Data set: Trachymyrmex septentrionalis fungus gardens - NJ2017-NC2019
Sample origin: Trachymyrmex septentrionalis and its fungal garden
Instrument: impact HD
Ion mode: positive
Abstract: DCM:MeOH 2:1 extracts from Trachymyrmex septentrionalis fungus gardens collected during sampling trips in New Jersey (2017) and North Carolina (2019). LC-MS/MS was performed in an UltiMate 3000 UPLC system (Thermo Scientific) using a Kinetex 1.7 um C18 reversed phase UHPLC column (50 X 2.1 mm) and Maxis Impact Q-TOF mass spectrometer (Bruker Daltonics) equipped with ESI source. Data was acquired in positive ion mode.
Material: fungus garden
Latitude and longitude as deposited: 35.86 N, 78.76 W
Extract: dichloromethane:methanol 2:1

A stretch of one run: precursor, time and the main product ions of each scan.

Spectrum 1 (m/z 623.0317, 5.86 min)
<peaks>
331.9447 10
393.9642 19
413.9714 11
415.9658 11
455.9823 19
475.9890 21
477.9849 35
540.0044 94
558.0157 33
623.0314 100
</peaks>

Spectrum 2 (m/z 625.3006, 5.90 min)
<peaks>
393.9647 3
475.9884 3
477.9861 5
540.0030 13
541.0067 3
558.0142 5
622.0287 100
623.0313 27
623.2845 8
625.2966 8
</peaks>

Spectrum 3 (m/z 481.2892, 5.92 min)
<peaks>
168.0455 1
355.2161 41
356.2205 12
357.2234 1
373.2280 3
383.3235 3
384.3273 1
479.3141 1
481.2890 100
</peaks>

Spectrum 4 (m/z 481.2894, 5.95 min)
<peaks>
168.0451 2
355.2164 45
356.2196 12
357.2219 1
373.2282 1
383.3258 2
479.3430 2
481.2889 100
</peaks>

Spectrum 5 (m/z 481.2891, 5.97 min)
<peaks>
140.0477 7
168.0449 10
355.2161 55
356.2200 14
373.2246 2
383.3250 4
478.3318 2
479.3121 4
479.3422 5
481.2889 100
</peaks>

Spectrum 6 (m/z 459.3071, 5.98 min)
<peaks>
107.0573 6
149.1109 12
163.1263 6
165.0700 27
177.0706 6
191.0888 8
315.2221 10
421.3385 6
456.3519 8
457.3457 100
</peaks>

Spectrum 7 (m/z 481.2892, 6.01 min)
<peaks>
109.0741 7
138.0316 15
140.0471 22
153.0692 9
168.0452 33
355.2158 60
356.2195 13
478.3329 33
479.3430 37
481.2868 100
</peaks>

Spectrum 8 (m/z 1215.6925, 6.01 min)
<peaks>
591.2625 6
607.2556 3
609.2700 100
610.2729 37
611.2784 6
623.2537 5
624.2544 3
625.2650 34
626.2673 13
627.2695 2
</peaks>

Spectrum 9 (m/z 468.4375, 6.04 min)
<peaks>
102.0630 13
123.0916 4
311.2837 62
312.2885 14
328.3119 16
329.3165 4
368.3444 100
369.3486 23
453.3300 5
468.4370 50
</peaks>

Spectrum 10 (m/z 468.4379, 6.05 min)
<peaks>
102.0633 11
109.0750 4
123.0911 6
311.2840 67
312.2872 17
328.3122 17
368.3444 100
369.3487 33
453.3333 6
468.4364 54
</peaks>

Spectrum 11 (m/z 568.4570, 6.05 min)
<peaks>
81.0391 3
102.0631 7
123.0913 18
311.2835 28
312.2915 7
368.3449 100
369.3483 27
370.3521 3
394.3579 6
568.4559 28
</peaks>

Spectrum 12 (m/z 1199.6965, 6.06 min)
<peaks>
591.2596 11
592.2648 4
607.2521 4
609.2708 100
610.2733 38
611.2784 9
</peaks>

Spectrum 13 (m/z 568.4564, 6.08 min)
<peaks>
81.0381 3
102.0634 9
123.0915 17
311.2838 31
312.2887 9
368.3449 100
369.3477 26
370.3510 3
394.3621 5
568.4564 28
</peaks>

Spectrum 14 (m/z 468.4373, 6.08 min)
<peaks>
102.0638 16
123.0918 4
311.2843 67
312.2881 16
328.3116 15
329.3148 5
368.3447 100
369.3469 28
370.3506 4
468.4368 54
</peaks>

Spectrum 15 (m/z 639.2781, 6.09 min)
<peaks>
551.2649 21
552.2725 98
553.2759 42
561.2475 15
579.2570 31
607.2554 16
621.2747 13
636.2899 14
637.2671 23
639.2817 100
</peaks>

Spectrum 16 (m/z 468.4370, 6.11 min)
<peaks>
102.0634 10
123.0906 5
311.2835 69
312.2876 17
328.3126 15
329.3136 5
368.3449 100
369.3480 28
370.3521 6
468.4351 51
</peaks>

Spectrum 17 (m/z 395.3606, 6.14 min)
<peaks>
105.0419 33
109.0746 34
131.0613 36
133.0768 56
145.0782 93
147.0947 76
157.0797 52
159.0951 100
173.1127 35
395.3601 58
</peaks>

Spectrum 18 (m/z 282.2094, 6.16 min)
<peaks>
106.0374 2
134.0722 81
135.0757 7
210.1105 10
211.1181 13
212.1223 3
282.2095 100
</peaks>

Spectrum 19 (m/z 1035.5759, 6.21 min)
<peaks>
259.1562 6
561.2638 4
593.2750 100
594.2789 41
595.2818 7
969.5738 7
970.5808 5
1002.5770 13
1003.5753 8
1035.5717 18
</peaks>

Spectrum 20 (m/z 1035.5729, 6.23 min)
<peaks>
561.2648 4
591.2585 6
593.2750 100
594.2779 35
595.2803 6
969.5758 6
970.5795 5
1002.5726 11
1003.5823 5
1035.5715 18
</peaks>

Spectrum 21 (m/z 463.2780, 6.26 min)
<peaks>
135.0899 2
145.0780 2
159.0955 2
165.0704 4
166.0287 2
355.2166 33
356.2190 10
357.2196 2
461.3205 4
463.2776 100
</peaks>

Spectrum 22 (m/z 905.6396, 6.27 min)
<peaks>
187.1290 41
201.1458 40
249.1345 34
405.3086 100
407.3232 56
423.3201 45
433.3039 39
451.3160 90
452.3190 35
469.3270 37
</peaks>

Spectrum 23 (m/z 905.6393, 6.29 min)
<peaks>
187.1296 43
201.1465 38
405.3087 100
406.3121 42
407.3238 47
423.3188 42
433.3057 37
451.3156 99
452.3199 35
469.3263 46
</peaks>

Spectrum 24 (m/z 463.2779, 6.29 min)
<peaks>
95.0558 4
121.0750 4
140.0467 4
165.0712 5
355.2162 31
356.2202 13
427.3552 3
461.3171 6
461.3589 4
463.2779 100
</peaks>

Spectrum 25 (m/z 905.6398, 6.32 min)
<peaks>
187.1296 43
201.1455 36
249.1341 31
405.3097 96
406.3130 31
407.3241 48
423.3194 39
451.3153 100
469.3265 39
631.3839 33
</peaks>

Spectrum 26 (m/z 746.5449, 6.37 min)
<peaks>
231.1951 28
243.1960 24
260.2234 100
261.2121 28
272.2462 41
278.2361 32
294.2314 23
514.4591 47
532.4697 34
566.4783 24
</peaks>

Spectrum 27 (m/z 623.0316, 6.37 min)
<peaks>
477.9848 16
540.0045 45
545.2531 56
546.2576 22
558.0147 13
573.2488 15
605.2753 72
606.2792 31
621.2733 8
623.0311 100
</peaks>

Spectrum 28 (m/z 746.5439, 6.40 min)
<peaks>
184.0526 40
260.2232 96
261.2080 45
272.2448 100
275.2248 56
292.2520 71
514.4584 75
532.4708 41
546.4866 49
605.4771 72
</peaks>

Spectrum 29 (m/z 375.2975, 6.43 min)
<peaks>
157.0805 35
195.0978 22
209.1153 25
223.1334 21
235.1340 40
236.1385 15
249.1510 63
250.1567 81
251.1634 32
375.2979 100
</peaks>

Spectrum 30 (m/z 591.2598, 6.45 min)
<peaks>
177.0342 5
461.2293 2
487.2469 2
531.2372 10
532.2417 4
533.2529 14
534.2548 5
547.2728 2
589.4111 2
591.2589 100
</peaks>

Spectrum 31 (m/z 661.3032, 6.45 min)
<peaks>
459.2131 31
473.2285 44
474.2335 17
487.2479 24
515.2415 58
516.2451 23
547.2673 19
575.2644 100
576.2674 39
661.3008 80
</peaks>

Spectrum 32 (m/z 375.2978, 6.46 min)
<peaks>
157.0792 33
195.0993 21
209.1149 39
223.1312 33
234.1246 23
235.1322 54
249.1502 67
250.1568 63
251.1661 40
375.2975 100
</peaks>

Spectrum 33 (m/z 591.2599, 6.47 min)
<peaks>
177.0349 7
460.2242 2
487.2455 3
531.2352 10
532.2437 5
533.2512 19
534.2551 7
547.2648 2
589.4340 2
591.2596 100
</peaks>

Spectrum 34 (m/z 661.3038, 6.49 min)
<peaks>
459.2124 34
460.2161 23
473.2296 44
474.2343 20
487.2438 30
515.2412 65
575.2649 100
576.2695 38
659.4547 23
661.3033 71
</peaks>

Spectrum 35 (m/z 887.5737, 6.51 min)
<peaks>
259.1564 9
515.2420 29
516.2480 15
547.2715 8
575.2640 100
576.2669 41
577.2713 8
869.5631 8
885.5607 53
887.5723 57
</peaks>

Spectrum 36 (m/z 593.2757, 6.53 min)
<peaks>
313.2613 3
460.2169 3
461.2250 3
533.2523 22
534.2537 6
590.4025 3
590.4427 3
591.2583 13
591.4252 15
593.2768 100
</peaks>

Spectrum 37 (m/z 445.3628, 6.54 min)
<peaks>
95.0567 11
145.0785 8
147.0936 9
159.0954 8
288.2289 10
409.3409 10
427.3504 9
442.3713 100
443.3736 26
445.3634 11
</peaks>

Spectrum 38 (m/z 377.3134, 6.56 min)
<peaks>
121.0747 10
149.1110 17
157.0794 100
158.0860 17
159.0961 45
197.1139 16
211.1316 10
237.1511 13
252.1731 13
377.3128 51
</peaks>

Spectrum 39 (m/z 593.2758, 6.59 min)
<peaks>
355.0647 2
531.2353 3
533.2530 24
534.2565 9
572.4308 2
590.4021 3
590.4459 7
591.2589 10
591.4252 10
593.2761 100
</peaks>

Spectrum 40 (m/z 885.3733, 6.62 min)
<peaks>
119.0594 54
441.3684 77
442.3711 37
575.2645 41
649.2126 26
689.2457 28
767.2922 57
768.2963 30
807.3237 38
885.3723 100
</peaks>

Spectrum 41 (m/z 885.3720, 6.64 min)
<peaks>
119.0595 66
441.3681 70
442.3707 33
575.2633 49
649.2128 25
689.2439 29
767.2921 52
768.2959 27
807.3248 41
885.3724 100
</peaks>

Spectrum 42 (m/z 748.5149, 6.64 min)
<peaks>
180.1184 14
184.0545 9
239.2221 8
313.2632 18
317.2361 12
352.1432 11
467.3675 15
573.4870 100
574.4887 45
589.4817 15
</peaks>

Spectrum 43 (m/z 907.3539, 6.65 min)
<peaks>
473.3543 6
575.2664 9
576.2682 4
661.3019 8
662.3059 5
903.5642 5
904.5720 6
905.5719 5
905.6393 4
907.3548 100
</peaks>

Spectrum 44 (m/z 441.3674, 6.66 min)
<peaks>
95.0565 6
121.0746 8
123.0910 6
135.0924 7
149.0731 10
189.1451 8
233.1746 7
287.2240 11
439.3517 100
441.3664 45
</peaks>

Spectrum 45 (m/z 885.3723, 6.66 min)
<peaks>
119.0593 61
515.2424 30
575.2641 100
576.2665 32
649.2130 22
689.2443 27
767.2908 43
807.3239 31
808.3292 21
885.3710 79
</peaks>

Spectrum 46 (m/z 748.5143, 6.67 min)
<peaks>
109.0746 9
184.0544 12
239.2218 13
313.2639 23
317.2385 10
467.3681 20
573.4866 100
574.4911 45
575.4966 8
589.4794 12
</peaks>

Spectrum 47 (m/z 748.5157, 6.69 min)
<peaks>
95.0556 7
184.0539 10
239.2220 9
313.2646 21
467.3686 20
507.4001 8
573.4860 100
574.4929 33
575.4944 10
589.4846 12
</peaks>

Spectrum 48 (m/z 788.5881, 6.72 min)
<peaks>
138.0675 12
184.0537 100
185.0582 7
274.2399 5
290.2352 7
300.2791 13
308.2466 5
313.2628 5
574.5144 5
608.5240 5
</peaks>

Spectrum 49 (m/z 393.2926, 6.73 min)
<peaks>
83.0549 2
135.0929 3
149.0004 100
149.1102 3
150.0039 10
151.0065 3
157.0778 3
167.0131 3
391.2941 6
393.2927 19
</peaks>

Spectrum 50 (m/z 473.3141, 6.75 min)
<peaks>
249.0536 24
250.0559 5
305.1195 58
306.1227 11
361.1846 100
362.1883 27
363.1919 3
417.2488 16
418.2538 4
471.3404 4
</peaks>

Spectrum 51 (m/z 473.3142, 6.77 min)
<peaks>
106.0223 3
249.0538 25
305.1194 57
306.1235 11
361.1844 100
362.1881 25
363.1890 4
417.2484 18
418.2519 5
471.3441 6
</peaks>

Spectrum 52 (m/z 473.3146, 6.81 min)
<peaks>
106.0233 19
249.0531 33
250.0560 8
305.1194 67
306.1220 16
361.1847 100
362.1891 31
417.2527 14
418.2487 7
471.3404 11
</peaks>

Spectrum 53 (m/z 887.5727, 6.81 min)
<peaks>
473.2280 7
515.2416 28
516.2460 12
547.2689 10
575.2634 97
576.2669 40
869.5604 8
871.5048 7
885.5571 100
887.5717 77
</peaks>

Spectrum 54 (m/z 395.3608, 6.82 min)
<peaks>
81.0383 26
95.0567 29
131.0610 28
133.0768 54
145.0782 95
147.0939 60
157.0791 29
159.0952 100
173.1121 26
395.3601 68
</peaks>

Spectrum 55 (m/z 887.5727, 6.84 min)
<peaks>
423.3186 7
515.2411 24
516.2464 11
575.2639 92
576.2687 36
577.2725 8
869.5594 8
871.5068 7
885.5576 100
887.5718 71
</peaks>

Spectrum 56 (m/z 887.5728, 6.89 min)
<peaks>
473.2319 5
515.2417 21
516.2458 9
547.2721 6
575.2644 78
576.2675 35
577.2729 10
869.5587 7
885.5568 100
887.5717 71
</peaks>

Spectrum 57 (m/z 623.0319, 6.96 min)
<peaks>
331.9441 10
393.9632 19
413.9714 12
415.9672 12
455.9827 19
475.9911 18
477.9865 34
540.0042 87
558.0142 27
623.0323 100
</peaks>

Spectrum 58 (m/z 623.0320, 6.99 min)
<peaks>
331.9442 10
393.9642 18
413.9719 13
415.9667 11
455.9827 19
475.9905 21
477.9850 35
540.0040 88
558.0151 28
623.0306 100
</peaks>

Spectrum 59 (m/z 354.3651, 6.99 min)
<peaks>
88.0459 2
102.0622 2
144.1155 1
172.1481 1
284.2829 40
285.2878 6
312.3187 1
354.3648 100
</peaks>

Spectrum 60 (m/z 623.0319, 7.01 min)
<peaks>
331.9443 10
393.9637 19
413.9708 12
415.9660 13
455.9831 17
475.9896 18
477.9859 34
540.0037 84
558.0153 28
623.0318 100
</peaks>

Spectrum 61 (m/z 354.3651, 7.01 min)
<peaks>
88.0455 2
102.0644 1
158.1320 3
172.1490 1
284.2830 46
285.2860 7
354.3647 100
</peaks>

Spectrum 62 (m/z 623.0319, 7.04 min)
<peaks>
331.9443 11
393.9636 20
413.9704 14
415.9662 13
455.9812 17
475.9899 19
477.9853 33
540.0040 84
558.0162 29
623.0314 100
</peaks>

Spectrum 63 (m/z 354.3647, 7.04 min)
<peaks>
88.0456 3
102.0606 2
116.0802 1
144.1152 1
158.1318 2
172.1481 1
284.2829 42
285.2864 6
354.3638 100
</peaks>

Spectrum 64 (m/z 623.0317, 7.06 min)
<peaks>
393.9639 25
413.9703 14
415.9673 12
455.9834 19
475.9896 20
477.9861 35
540.0041 91
541.0073 10
558.0156 31
623.0318 100
</peaks>

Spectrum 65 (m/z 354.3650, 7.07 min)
<peaks>
88.0465 3
102.0644 3
109.0719 2
130.0966 2
158.1324 1
284.2829 54
285.2867 10
312.3132 2
352.3501 2
354.3652 100
</peaks>

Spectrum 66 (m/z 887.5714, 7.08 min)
<peaks>
515.2413 14
516.2446 5
547.2689 5
575.2641 48
576.2681 22
577.2689 4
593.2720 4
869.5624 5
885.5572 100
887.5687 48
</peaks>

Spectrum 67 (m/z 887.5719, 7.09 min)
<peaks>
515.2433 14
516.2455 3
547.2677 6
575.2652 49
576.2685 19
577.2733 4
593.2750 4
869.5657 4
885.5576 100
887.5703 55
</peaks>

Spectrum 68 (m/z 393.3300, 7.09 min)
<peaks>
95.0572 16
109.0009 34
109.0736 24
115.0135 13
127.0142 100
141.0315 13
147.0925 14
159.0942 14
183.0805 11
211.1194 14
</peaks>

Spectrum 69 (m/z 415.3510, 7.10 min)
<peaks>
123.0554 9
135.0551 10
149.0745 10
151.0532 100
152.0567 14
159.0943 9
177.0708 30
191.0885 30
205.1053 14
412.3844 9
</peaks>

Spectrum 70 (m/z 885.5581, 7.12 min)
<peaks>
473.2295 3
515.2425 11
516.2474 3
547.2703 4
575.2635 43
576.2678 15
592.2646 3
593.2753 6
869.5629 4
885.5572 100
</peaks>

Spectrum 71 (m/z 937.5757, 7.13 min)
<peaks>
554.2484 31
555.2556 12
609.2697 17
640.2903 37
641.2897 17
695.3155 18
920.5662 18
934.5633 13
935.5565 25
937.5760 100
</peaks>

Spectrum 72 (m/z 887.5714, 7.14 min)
<peaks>
515.2431 9
516.2460 5
547.2684 5
575.2655 32
576.2690 12
592.2668 3
593.2742 7
869.5692 3
885.5580 100
887.5694 51
</peaks>

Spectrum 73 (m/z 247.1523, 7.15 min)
<peaks>
119.0581 4
124.0616 100
125.0638 10
148.0640 37
165.0945 14
176.0719 4
</peaks>

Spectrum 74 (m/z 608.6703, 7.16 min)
<peaks>
296.3206 23
297.3244 4
313.2627 3
352.3844 19
353.3894 3
590.6595 9
591.6662 4
605.4313 3
606.4694 4
608.6686 100
</peaks>

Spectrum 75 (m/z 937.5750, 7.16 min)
<peaks>
520.2437 14
554.2524 21
609.2716 50
610.2753 20
640.2903 23
695.3094 56
696.3103 26
934.5485 24
935.5550 40
937.5755 100
</peaks>

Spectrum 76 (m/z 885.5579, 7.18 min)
<peaks>
515.2428 8
533.2558 3
575.2647 25
576.2692 10
592.2673 6
593.2748 8
594.2812 4
825.5314 3
827.5479 3
885.5580 100
</peaks>

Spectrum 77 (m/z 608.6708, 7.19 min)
<peaks>
274.2405 3
296.3212 20
297.3221 4
352.3857 18
353.3903 6
547.2596 3
590.6587 6
605.4301 3
606.4860 3
608.6697 100
</peaks>

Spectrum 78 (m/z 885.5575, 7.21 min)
<peaks>
515.2445 5
533.2469 4
547.2693 4
575.2662 19
576.2670 7
592.2668 3
593.2780 8
594.2798 3
826.5369 3
885.5563 100
</peaks>

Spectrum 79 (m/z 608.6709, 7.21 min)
<peaks>
296.3213 18
297.3231 4
300.3162 4
352.3866 19
353.3895 6
547.2733 3
590.6603 7
591.6647 3
605.4658 2
608.6697 100
</peaks>

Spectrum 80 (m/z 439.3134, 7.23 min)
<peaks>
95.0555 3
107.0573 2
173.0008 100
174.0038 11
437.1949 3
439.3116 10
</peaks>

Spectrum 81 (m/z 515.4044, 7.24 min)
<peaks>
193.1017 100
194.1050 12
237.0938 19
256.2503 5
283.2499 6
512.5042 2
513.3915 3
513.4187 4
513.5009 2
</peaks>

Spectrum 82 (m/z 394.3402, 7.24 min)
<peaks>
81.0386 1
134.0720 13
135.0768 1
145.0786 1
159.0969 1
268.1688 3
269.1732 1
322.2398 2
323.2502 3
394.3402 100
</peaks>

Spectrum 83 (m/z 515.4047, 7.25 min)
<peaks>
193.1015 100
194.1051 13
235.0793 4
237.0940 16
256.2509 4
283.2506 2
512.5041 3
515.3987 4
</peaks>

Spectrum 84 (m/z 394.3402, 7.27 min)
<peaks>
81.0382 1
95.0565 2
109.0738 3
134.0723 10
157.0786 2
253.1453 2
268.1687 7
269.1717 2
323.2523 3
394.3406 100
</peaks>

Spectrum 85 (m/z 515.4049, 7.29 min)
<peaks>
147.0206 2
193.1012 100
194.1053 12
235.0791 12
237.0937 12
238.0969 3
256.2489 4
283.2512 5
512.5001 6
513.3814 3
</peaks>

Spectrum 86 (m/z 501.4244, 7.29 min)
<peaks>
83.0553 1
243.1214 2
457.3409 1
459.3613 1
484.4767 1
498.4309 1
499.3771 2
499.4107 2
499.5016 1
501.4248 100
</peaks>

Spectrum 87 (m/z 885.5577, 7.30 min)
<peaks>
437.1891 6
438.1915 2
515.2410 2
547.2700 3
575.2639 10
576.2697 5
593.2708 2
825.5387 3
827.5481 3
885.5560 100
</peaks>

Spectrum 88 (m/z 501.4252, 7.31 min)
<peaks>
95.0560 1
179.0823 1
233.0283 1
243.1220 4
249.1276 1
391.1984 1
484.4846 2
498.4292 1
499.3694 5
501.4244 100
</peaks>

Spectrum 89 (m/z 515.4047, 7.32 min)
<peaks>
147.0201 10
193.1011 43
235.0787 100
237.0939 12
256.2497 21
257.2528 8
283.2513 24
512.4988 19
513.3931 17
513.5084 11
</peaks>

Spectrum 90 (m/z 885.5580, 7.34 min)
<peaks>
437.1890 8
438.1911 3
515.2373 2
547.2701 3
575.2639 13
576.2665 4
593.2738 4
825.5385 2
827.5476 3
885.5566 100
</peaks>

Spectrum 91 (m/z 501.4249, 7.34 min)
<peaks>
83.0543 3
95.0567 5
97.0727 4
111.0898 4
123.0900 3
243.1197 13
430.3653 3
484.4872 4
499.3721 12
501.4256 100
</peaks>

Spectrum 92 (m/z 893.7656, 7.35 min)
<peaks>
163.0904 4
165.0692 19
166.0741 3
205.1040 2
411.3558 2
429.3675 100
430.3713 32
431.3714 5
890.5809 2
</peaks>

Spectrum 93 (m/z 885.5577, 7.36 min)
<peaks>
437.1880 8
515.2408 2
547.2662 4
575.2649 14
576.2699 5
593.2722 5
825.5378 4
826.5443 2
827.5511 3
885.5570 100
</peaks>

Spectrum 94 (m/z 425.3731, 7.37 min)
<peaks>
95.0569 14
109.0735 20
135.0932 13
163.0906 20
165.0699 100
177.0709 21
191.0875 15
205.1056 18
423.3605 15
425.3740 14
</peaks>

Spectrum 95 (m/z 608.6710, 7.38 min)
<peaks>
296.3211 18
297.3231 4
349.2277 3
352.3862 16
353.3903 5
590.6613 7
591.6638 3
605.4740 3
606.4763 3
608.6708 100
</peaks>

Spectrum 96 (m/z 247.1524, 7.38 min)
<peaks>
107.0331 9
124.0618 100
125.0622 3
148.0645 22
165.0913 11
</peaks>

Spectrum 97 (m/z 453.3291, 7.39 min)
<peaks>
109.0732 3
187.0179 100
187.0564 16
188.0220 13
197.0770 3
205.0276 5
237.1101 2
450.4054 2
451.3480 4
453.3290 13
</peaks>

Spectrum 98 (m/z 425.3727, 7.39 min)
<peaks>
95.0566 14
109.0737 15
149.0735 13
163.0904 19
165.0698 100
177.0710 22
191.0887 18
205.1046 13
423.3615 16
425.3725 20
</peaks>

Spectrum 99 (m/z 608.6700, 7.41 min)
<peaks>
296.3200 23
297.3224 5
300.3152 3
352.3865 18
353.3877 6
590.6605 5
605.4208 2
605.4695 3
606.4723 2
608.6700 100
</peaks>

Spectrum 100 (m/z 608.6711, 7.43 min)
<peaks>
296.3207 25
297.3235 4
300.3122 2
352.3862 20
353.3884 4
590.6592 6
591.6656 3
605.4707 3
606.4622 3
608.6700 100
</peaks>

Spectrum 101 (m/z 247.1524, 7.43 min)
<peaks>
83.0286 6
107.0334 15
108.0361 3
124.0616 100
125.0660 4
148.0636 29
165.0918 13
189.0927 3
</peaks>

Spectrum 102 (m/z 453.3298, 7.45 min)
<peaks>
187.0177 100
188.0211 11
205.0301 5
453.3296 10
</peaks>

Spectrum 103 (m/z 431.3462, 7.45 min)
<peaks>
137.0350 16
151.0528 39
165.0337 17
165.0695 83
167.0500 100
168.0531 16
177.0695 25
193.0667 23
429.3150 16
431.3443 19
</peaks>

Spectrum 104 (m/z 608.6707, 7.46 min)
<peaks>
296.3195 26
297.3215 5
300.3153 3
352.3859 19
353.3885 6
411.3517 5
590.6591 8
591.6562 5
605.4601 3
608.6700 100
</peaks>

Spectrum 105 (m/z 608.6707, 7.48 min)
<peaks>
296.3197 19
297.3239 3
300.3151 3
352.3846 21
353.3888 7
590.6615 7
591.6680 2
605.4765 2
606.4756 3
608.6696 100
</peaks>

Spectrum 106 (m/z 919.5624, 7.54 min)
<peaks>
520.2427 20
575.2660 53
576.2684 27
622.2769 20
661.3015 61
662.3069 22
901.5444 20
902.5539 20
917.5469 40
919.5590 100
</peaks>

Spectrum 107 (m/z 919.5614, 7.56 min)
<peaks>
520.2441 24
575.2656 60
576.2669 30
591.2547 24
606.2831 21
661.2985 41
662.3065 27
902.5564 20
917.5450 48
919.5633 100
</peaks>

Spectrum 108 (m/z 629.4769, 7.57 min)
<peaks>
317.1620 3
317.1975 16
319.2152 6
349.1879 14
351.2039 3
355.0622 3
373.2270 5
626.4794 5
627.4957 28
629.4762 100
</peaks>

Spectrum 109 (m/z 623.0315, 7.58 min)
<peaks>
331.9451 13
393.9639 23
413.9696 16
415.9659 14
455.9822 19
475.9890 22
477.9853 35
540.0039 96
558.0131 32
623.0309 100
</peaks>

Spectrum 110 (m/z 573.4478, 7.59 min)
<peaks>
159.0970 6
277.2023 4
317.1992 61
318.2053 11
411.3539 26
412.3611 9
570.4471 5
570.4846 8
571.4698 17
573.4484 100
</peaks>

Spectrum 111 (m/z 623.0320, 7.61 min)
<peaks>
331.9445 11
393.9639 21
413.9706 15
415.9662 13
455.9827 16
475.9909 20
477.9856 31
540.0044 86
558.0148 29
623.0323 100
</peaks>

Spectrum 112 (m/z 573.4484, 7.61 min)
<peaks>
95.0577 8
317.1987 42
318.2028 9
411.3564 35
412.3571 11
570.4435 6
570.4914 6
571.4315 13
571.4698 14
573.4485 100
</peaks>

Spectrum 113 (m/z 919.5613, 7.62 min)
<peaks>
520.2412 24
575.2637 58
591.2592 30
593.2591 27
606.2803 21
661.3004 44
677.2992 22
901.5559 22
917.5463 77
919.5610 100
</peaks>

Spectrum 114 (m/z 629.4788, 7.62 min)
<peaks>
207.0828 8
317.1989 21
319.2139 7
349.1848 10
351.2035 5
355.0615 5
373.2298 8
385.1904 5
627.4933 36
629.4766 100
</peaks>

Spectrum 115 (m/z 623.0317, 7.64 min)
<peaks>
331.9440 11
393.9637 20
413.9706 13
415.9670 14
455.9841 16
475.9894 21
477.9865 34
540.0043 93
558.0155 28
623.0314 100
</peaks>

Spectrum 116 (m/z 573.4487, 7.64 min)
<peaks>
95.0556 4
195.0834 10
317.1974 58
318.2057 5
319.2130 7
411.3524 13
570.5663 5
571.4288 11
571.4822 11
573.4474 100
</peaks>

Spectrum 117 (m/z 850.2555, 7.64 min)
<peaks>
223.0474 20
284.9989 13
299.0497 37
355.0610 100
356.0622 33
357.0598 17
359.0194 31
371.0932 35
372.0937 17
429.0829 20
</peaks>

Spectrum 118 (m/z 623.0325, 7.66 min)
<peaks>
351.9505 10
393.9640 24
413.9701 16
415.9657 11
455.9830 14
475.9895 21
477.9867 36
540.0038 97
558.0154 30
623.0315 100
</peaks>
